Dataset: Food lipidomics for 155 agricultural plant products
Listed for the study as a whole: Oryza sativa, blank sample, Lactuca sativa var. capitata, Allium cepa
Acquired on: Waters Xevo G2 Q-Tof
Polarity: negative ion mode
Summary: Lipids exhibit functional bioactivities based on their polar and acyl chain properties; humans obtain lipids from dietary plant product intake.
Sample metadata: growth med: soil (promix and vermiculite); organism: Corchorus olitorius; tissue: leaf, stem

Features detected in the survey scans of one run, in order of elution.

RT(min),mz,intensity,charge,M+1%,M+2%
8.28,219.842,2.3e2,-,-,-
8.29,221.844,3.8e2,-,-,-
8.29,691.445,4.9e2,-,-,-
8.29,754.424,3.2e2,-,-,-
8.29,699.491,3.1e2,-,-,-
8.30,134.033,1.9e2,-,-,-
8.31,673.468,3.6e2,-,-,-
8.31,255.822,2.9e2,-,-,-
8.32,199.805,4.4e2,-,-,-
8.32,937.535,3.6e2,1,59,-
8.32,219.847,3.5e2,-,-,-
8.32,148.053,2.1e2,-,-,-
8.32,643.527,5.2e2,1,54,-
8.33,144.882,4.0e2,-,-,-
8.33,696.467,6.3e2,-,-,-
8.33,734.466,3.1e2,-,-,-
8.33,101.934,2.7e2,-,-,-
8.34,299.202,6.6e2,-,-,-
8.34,670.454,5.4e2,-,-,-
8.34,564.576,5.2e2,-,-,-
8.34,951.514,3.4e2,-,-,-
8.34,698.498,2.3e2,-,-,-
8.34,1448.965,2.0e2,-,-,-
8.35,758.462,2.6e2,-,-,-
8.35,106.041,2.3e2,-,-,-
8.35,257.817,2.2e2,-,-,-
8.35,138.028,2.1e2,-,-,-
8.36,320.720,3.2e2,-,-,-
8.36,938.545,2.1e2,-,-,-
8.36,697.475,6.0e2,-,-,-
8.36,564.584,3.6e2,-,-,-
8.37,255.822,2.6e2,-,-,-
8.37,952.523,2.0e2,-,-,-
8.37,318.715,3.3e2,-,-,-
8.37,842.591,1.9e2,-,-,-
8.38,430.628,2.1e2,-,-,-
8.39,180.841,7.2e2,-,-,-
8.39,694.441,2.2e2,-,-,-
8.39,937.521,3.9e2,1,74,-
8.39,136.049,3.8e2,-,-,-
8.39,107.026,2.7e2,-,-,-
8.40,106.039,3.2e2,-,-,-
8.40,101.933,2.2e2,-,-,-
8.40,122.038,1.9e2,-,-,-
8.40,142.881,3.8e2,-,-,-
8.40,322.718,3.2e2,-,-,-
8.40,219.848,2.9e2,-,-,-
8.40,734.459,3.4e2,-,-,-
8.41,842.594,2.3e2,-,-,-
8.41,937.537,3.9e2,-,-,-
8.41,257.822,3.0e2,-,-,-
8.41,121.040,2.8e2,-,-,-
8.41,733.441,2.1e2,-,-,-
8.42,134.039,1.9e2,-,-,-
8.42,146.962,2.1e2,-,-,-
8.43,697.483,6.4e2,-,-,-
8.43,123.056,2.9e2,-,-,-
8.43,199.806,3.4e2,-,-,-
8.43,201.957,1.8e2,-,-,-
8.44,670.460,5.0e2,-,-,-
8.44,134.035,2.1e2,-,-,-
8.45,951.514,3.6e2,-,-,-
8.45,142.882,3.3e2,-,-,-
8.45,320.717,3.2e2,-,-,-
8.45,136.051,2.4e2,-,-,-
8.46,691.437,5.0e2,-,-,-
8.46,197.812,3.7e2,-,-,-
8.47,673.478,4.2e2,-,-,-
8.47,106.041,2.8e2,-,-,-
8.47,146.964,2.3e2,-,-,-
8.47,734.472,3.8e2,-,-,-
8.47,199.806,3.4e2,-,-,-
8.47,698.485,2.2e2,-,-,-
8.48,694.452,5.9e2,-,-,-
8.48,758.470,3.2e2,-,-,-
8.48,243.904,2.1e2,-,-,-
8.49,101.934,2.6e2,-,-,-
8.49,727.406,2.3e2,-,-,-
8.49,699.486,6.2e2,-,-,-
8.49,123.056,2.6e2,-,-,-
8.49,674.485,2.6e2,-,-,-
8.50,146.878,3.6e2,-,-,-
8.50,937.523,4.5e2,-,-,-
8.50,144.883,6.6e2,-,-,-
8.50,754.418,2.0e2,-,-,-
8.51,134.033,1.9e2,-,-,-
8.51,670.452,7.6e2,-,-,-
8.52,142.883,3.3e2,-,-,-
8.52,322.719,2.8e2,-,-,-
8.52,673.465,2.3e2,-,-,-
8.52,699.500,3.8e2,-,-,-
8.52,159.976,2.7e2,-,-,-
8.53,130.043,1.9e2,-,-,-
8.53,255.826,2.3e2,-,-,-
8.53,760.482,2.2e2,-,-,-
8.54,938.542,3.5e2,-,-,-
8.54,734.460,2.9e2,-,-,-
8.54,697.490,4.5e2,-,-,-
8.54,159.979,3.3e2,-,-,-
8.54,136.050,2.5e2,-,-,-
8.55,697.482,6.7e2,-,-,-
8.55,672.465,6.2e2,-,-,-
8.55,144.923,2.2e2,-,-,-
8.55,732.442,2.3e2,-,-,-
8.55,121.041,2.0e2,-,-,-
8.55,696.466,3.9e2,-,-,-
8.57,148.053,3.1e2,-,-,-
8.57,130.039,1.9e2,-,-,-
8.57,759.451,1.9e2,-,-,-
8.57,322.720,1.9e2,-,-,-
8.57,134.036,2.8e2,-,-,-
8.58,199.808,6.5e2,-,-,-
8.58,299.204,5.7e2,-,-,-
8.58,106.041,3.0e2,-,-,-
8.59,937.539,5.2e2,1,33,-
8.59,199.804,4.7e2,-,-,-
8.59,127.049,2.0e2,-,-,-
8.59,101.936,1.9e2,-,-,-
8.60,691.425,4.1e2,-,-,-
8.60,142.883,2.6e2,-,-,-
8.60,951.522,2.3e2,-,-,-
8.60,146.877,2.0e2,-,-,-
8.61,696.484,5.5e2,-,-,-
8.61,672.471,6.8e2,-,-,-
8.61,158.893,2.5e2,-,-,-
8.61,116.928,2.0e2,-,-,-
8.61,146.965,2.3e2,-,-,-
8.62,124.053,2.2e2,-,-,-
8.62,134.033,2.2e2,-,-,-
8.63,953.527,2.1e2,-,-,-
8.63,756.450,3.8e2,-,-,-
8.63,137.013,2.1e2,-,-,-
8.63,136.051,1.9e2,-,-,-
8.64,732.444,2.9e2,-,-,-
8.64,697.486,7.3e2,-,-,-
8.64,734.453,4.6e2,-,-,-
8.64,699.493,2.8e2,-,-,-
8.65,159.981,2.3e2,-,-,-
8.65,106.040,2.8e2,-,-,-
8.65,733.450,3.4e2,-,-,-
8.66,691.443,4.2e2,-,-,-
8.66,320.716,3.8e2,-,-,-
8.66,261.888,3.2e2,-,-,-
8.67,197.811,5.8e2,-,-,-
8.67,144.878,2.4e2,-,-,-
8.67,197.808,6.9e2,-,-,-
8.67,938.547,4.1e2,-,-,-
8.67,673.479,3.7e2,-,-,-
8.67,123.056,2.5e2,-,-,-
8.67,148.055,2.2e2,-,-,-
8.68,137.036,3.9e2,-,-,-
8.68,243.953,3.3e2,-,-,-
8.68,219.842,2.6e2,-,-,-
8.68,130.038,1.9e2,-,-,-
8.69,146.963,2.8e2,-,-,-
8.70,754.437,2.3e2,-,-,-
8.70,691.440,3.4e2,-,-,-
8.70,136.055,2.2e2,-,-,-
8.71,696.467,4.1e2,-,-,-
8.71,219.844,3.9e2,-,-,-
8.72,195.811,5.8e2,-,-,-
8.72,694.453,3.6e2,-,-,-
8.72,951.505,2.7e2,-,-,-
8.72,187.939,2.0e2,-,-,-
8.72,729.418,2.0e2,-,-,-
8.73,699.493,3.8e2,-,-,-
8.73,142.884,3.1e2,-,-,-
8.73,734.476,4.9e2,-,-,-
8.73,732.433,4.5e2,-,-,-
8.73,257.823,2.0e2,-,-,-
8.73,101.934,2.2e2,-,-,-
8.74,693.446,5.9e2,-,-,-
8.74,951.522,4.4e2,-,-,-
8.74,696.478,4.3e2,-,-,-
8.74,691.430,4.2e2,-,-,-
8.74,124.053,3.9e2,-,-,-
8.75,219.849,5.9e2,-,-,-
8.75,756.445,3.1e2,-,-,-
8.75,146.967,2.5e2,-,-,-
8.75,107.023,2.3e2,-,-,-
8.75,734.460,2.6e2,-,-,-
8.75,673.484,3.7e2,-,-,-
8.75,144.879,2.8e2,-,-,-
8.76,733.456,2.7e2,-,-,-
8.76,670.461,5.7e2,-,-,-
8.76,698.484,2.4e2,-,-,-
8.77,322.717,4.5e2,-,-,-
8.77,146.965,3.0e2,-,-,-
8.77,148.052,2.6e2,-,-,-
8.77,199.807,2.9e2,-,-,-
8.77,150.068,2.0e2,-,-,-
8.78,672.466,6.8e2,-,-,-
8.78,142.884,3.1e2,-,-,-
8.78,299.201,5.3e2,-,-,-
8.78,127.050,2.0e2,-,-,-
8.78,951.500,2.0e2,-,-,-
8.78,139.011,1.9e2,-,-,-
8.79,159.976,1.9e2,-,-,-
8.79,106.041,2.5e2,-,-,-
8.80,195.809,5.2e2,-,-,-
